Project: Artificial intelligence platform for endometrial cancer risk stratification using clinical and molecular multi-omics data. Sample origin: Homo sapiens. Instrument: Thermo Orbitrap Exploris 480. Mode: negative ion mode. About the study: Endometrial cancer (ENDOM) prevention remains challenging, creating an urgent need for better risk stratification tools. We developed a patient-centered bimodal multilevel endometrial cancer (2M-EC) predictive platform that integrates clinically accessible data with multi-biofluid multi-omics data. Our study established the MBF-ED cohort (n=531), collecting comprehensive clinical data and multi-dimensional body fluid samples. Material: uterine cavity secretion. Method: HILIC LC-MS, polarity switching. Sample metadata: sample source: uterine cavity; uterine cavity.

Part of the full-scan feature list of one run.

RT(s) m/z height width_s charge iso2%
42 437.168 9.9e6 3 - -
42 377.283 2.6e9 2 1 3
42 369.276 2.6e8 3 - -
42 309.255 2.2e8 3 1 2
42 271.228 2.1e8 2 1 -
42 241.217 1.0e8 3 - -
42 375.231 2.8e7 2 - -
42 249.186 2.2e7 4 - -
42 83.025 2.0e7 3 - -
42 222.992 1.6e7 3 - -
42 792.516 1.3e7 2 - -
43 349.251 4.3e9 3 1 2
43 659.514 1.4e8 2 1 -
43 164.039 7.3e7 2 - -
43 387.185 2.4e7 3 - -
43 419.257 2.3e7 2 - -
43 216.045 1.3e7 3 - -
43 379.215 9.7e6 5 - -
44 321.220 5.0e9 3 1 2
44 333.185 3.1e8 2 1 -
44 631.482 1.2e8 2 - -
44 391.226 3.9e7 3 - -
44 279.614 2.9e7 3 - -
44 209.095 2.0e7 3 - -
44 129.056 2.3e9 3 1 -
44 360.196 2.5e8 2 1 -
44 78.919 2.0e8 3 - -
44 199.170 1.2e8 2 1 -
44 439.318 6.2e7 3 - -
44 101.061 3.2e7 2 - -
44 85.066 9.9e6 2 - -
45 80.917 3.6e8 4 - -
45 370.279 1.2e8 3 1 -
45 243.045 9.9e7 2 1 -
45 342.247 9.3e7 2 1 -
45 391.179 4.9e7 3 - -
45 389.181 4.3e7 3 - -
45 407.257 3.2e7 2 - -
45 346.181 2.8e7 4 - -
45 435.288 1.9e7 2 - -
45 164.072 1.5e7 2 - -
45 208.061 1.3e7 2 - -
45 164.035 9.4e6 3 - -
45 363.230 9.3e6 5 - -
45 218.024 6.2e6 2 - -
45 115.040 2.4e8 3 1 -
45 171.139 9.4e7 3 - -
45 451.283 5.7e7 3 - -
45 157.123 5.0e7 2 - -
45 557.458 4.7e7 2 1 -
45 449.268 3.3e7 3 - -
45 559.473 2.0e7 2 1 -
45 169.123 2.0e7 2 - -
45 409.273 1.8e7 2 - -
45 399.269 1.7e7 2 - -
45 337.215 1.2e7 2 - -
45 501.395 1.1e7 3 1 -
45 503.411 1.0e7 2 - -
45 365.246 9.6e6 3 - -
45 295.228 9.4e6 7 - -
45 473.364 9.3e6 3 - -
45 555.442 8.7e6 2 - -
45 190.087 8.5e6 2 - -
45 269.212 8.2e6 5 - -
45 293.176 6.8e6 3 - -
45 475.380 6.6e6 3 - -
45 124.007 6.3e6 3 - -
46 464.278 6.6e7 2 1 -
46 593.479 5.4e7 2 1 -
46 492.310 4.1e7 3 - -
46 506.289 3.9e7 3 - -
46 445.333 3.6e7 3 1 -
46 573.453 2.7e7 3 1 -
46 134.061 2.7e7 2 - -
46 595.494 2.7e7 2 1 -
46 575.468 2.6e7 3 1 -
46 447.349 2.4e7 3 1 -
46 591.463 2.3e7 3 1 -
46 385.289 2.1e7 2 - -
46 555.273 1.8e7 2 - -
46 517.390 1.7e7 3 1 -
46 467.374 1.6e7 2 - -
46 449.364 1.6e7 3 1 -
46 519.406 1.5e7 3 1 -
46 465.359 1.5e7 2 - -
46 539.432 1.5e7 2 - -
46 309.184 1.4e7 3 - -
46 463.344 1.3e7 2 - -
46 504.273 1.2e7 2 - -
46 577.484 1.2e7 3 1 -
46 493.390 1.1e7 3 - -
46 149.061 1.0e7 2 - -
46 391.286 9.7e6 3 - -
46 491.375 9.5e6 2 - -
46 521.421 9.4e6 3 - -
46 209.155 8.3e6 2 - -
46 478.294 8.2e6 2 - -
46 421.333 8.2e6 3 - -
46 425.364 7.8e6 2 - -
46 311.223 7.8e6 3 - -
46 187.134 7.7e6 3 - -
46 437.327 7.5e6 2 - -
46 549.453 6.8e6 3 - -
46 489.359 6.5e6 2 - -
46 439.343 6.4e6 2 - -
46 589.448 6.2e6 2 - -
46 545.421 6.0e6 2 - -
46 287.223 5.9e6 3 - -
46 419.317 5.7e6 3 - -
46 495.406 5.7e6 2 - -
46 547.437 5.6e6 2 - -
47 816.576 4.5e7 2 1 24
47 840.576 4.1e7 2 1 -
47 766.539 2.6e7 2 1 -
47 742.539 2.4e7 2 1 22
47 842.590 1.9e7 2 1 -
47 746.513 1.4e7 3 - -
47 864.576 1.3e7 2 1 -
47 868.607 1.2e7 2 1 22
47 866.591 1.2e7 2 1 -
47 748.527 1.1e7 4 1 -
47 762.508 1.1e7 2 - -
47 768.553 1.1e7 2 1 -
47 738.508 7.5e6 2 1 -
47 792.554 7.0e6 2 - -
47 750.544 7.0e6 2 - -
47 740.524 5.8e6 2 - -
47 765.528 5.6e6 2 - -
48 309.255 4.8e7 6 1 2
48 834.529 1.7e7 3 1 -
48 810.529 1.3e7 3 - -
48 885.549 1.1e7 3 1 -
48 329.191 7.6e6 3 - -
48 72.993 1.8e7 5 - -
49 80.917 3.0e8 9 - -
49 334.726 1.5e7 12 - -
50 332.728 1.4e7 12 - -
51 140.986 3.3e7 8 1 5
54 194.013 1.6e8 11 1 4
54 333.186 2.0e7 7 - -
54 360.196 1.7e7 6 1 4
55 129.056 3.4e8 8 1 -
55 370.279 3.5e7 5 1 4
55 210.008 1.2e7 11 - -
55 150.023 8.6e7 12 1 5
55 177.034 1.7e7 11 - -
56 342.247 3.8e7 5 1 4
56 273.171 1.2e7 4 1 -
57 79.957 7.9e6 15 - -
57 143.108 4.0e7 7 1 -
57 243.045 2.6e7 8 1 5
57 273.034 6.8e6 4 - -
58 115.040 1.1e8 8 1 1
58 207.008 5.5e7 17 1 5
58 179.997 3.8e7 17 1 4
58 508.305 1.9e7 4 1 5
58 451.283 1.2e7 5 1 -
58 190.029 9.3e6 11 - -
58 183.030 9.3e6 10 1 -
58 449.268 7.5e6 5 1 -
58 218.024 5.6e6 36 - -
59 557.458 1.6e7 7 1 -
59 506.289 1.1e7 4 1 -
59 423.252 8.7e6 7 1 -
59 593.479 8.6e6 7 1 -
59 559.473 6.7e6 7 1 -
59 149.061 6.5e6 4 - -
59 385.290 1.2e7 5 1 -
59 176.014 9.0e6 13 - -
59 281.152 7.1e6 4 1 -
61 89.024 8.2e6 19 - -
61 134.061 5.7e6 18 1 -
62 480.273 7.3e6 6 1 -
64 122.976 1.8e7 13 - -
67 79.957 1.6e7 22 - -
67 138.003 1.2e7 6 - -
68 164.022 1.3e7 15 1 10
69 349.026 1.4e7 13 - -
69 252.018 3.7e7 26 1 1
69 116.929 3.4e7 48 - -
69 101.024 1.9e7 5 1 -
70 163.018 3.0e8 14 - -
70 136.007 2.7e8 15 1 1
70 80.965 2.9e7 16 - -
70 165.014 1.5e7 14 1 -
71 273.171 1.2e7 12 1 -
71 89.024 9.6e6 34 1 -
71 111.020 6.2e7 12 1 -
72 121.030 9.5e6 7 - -
73 115.076 1.1e7 18 - -
73 300.040 7.6e6 16 - -
75 121.029 1.2e7 3 - -
80 208.029 6.0e6 21 1 -
86 122.976 3.7e7 22 - -
86 99.009 1.2e7 4 1 -
87 183.030 6.5e7 9 1 1
87 111.020 1.1e7 13 - -
87 103.004 9.3e6 28 - -
87 595.494 7.5e6 16 1 8
87 573.453 5.9e6 30 - -
